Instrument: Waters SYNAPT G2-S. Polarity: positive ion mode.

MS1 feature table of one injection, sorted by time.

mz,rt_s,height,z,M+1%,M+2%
328.213,161,1.2e4,1,16,-
383.132,161,9.7e3,1,22,-
451.193,161,9.5e3,-,-,-
365.121,161,9.3e3,-,-,-
429.210,161,5.1e3,-,-,-
423.163,161,4.6e3,-,-,-
387.126,161,4.6e3,-,-,-
149.097,161,3.7e3,-,-,-
177.128,161,3.2e3,-,-,-
119.086,161,2.0e3,-,-,-
453.208,161,1.9e3,-,-,-
167.107,161,1.3e3,-,-,-
455.189,161,1.2e3,-,-,-
207.139,161,1.1e3,-,-,-
333.062,166,1.6e3,-,-,-
182.081,166,1.2e3,-,-,-
344.207,170,5.6e4,1,18,-
397.110,170,1.0e4,-,-,-
213.113,170,7.6e3,-,-,-
221.079,170,4.4e3,-,-,-
163.075,170,3.0e3,-,-,-
239.126,170,1.9e3,-,-,-
207.982,170,1.3e3,-,-,-
279.131,175,1.8e5,-,-,-
305.110,175,4.4e4,-,-,-
240.123,175,2.2e4,-,-,-
130.050,175,1.9e4,-,-,-
147.078,175,9.3e3,-,-,-
137.060,175,9.1e3,-,-,-
129.066,175,7.7e3,-,-,-
427.193,175,7.3e3,-,-,-
316.212,175,6.5e3,-,-,-
175.148,175,4.9e3,-,-,-
266.103,175,4.0e3,-,-,-
262.105,175,3.7e3,-,-,-
109.065,175,3.6e3,-,-,-
359.131,175,3.3e3,-,-,-
281.137,175,2.9e3,-,-,-
301.114,175,2.8e3,-,-,-
166.086,175,2.5e3,-,-,-
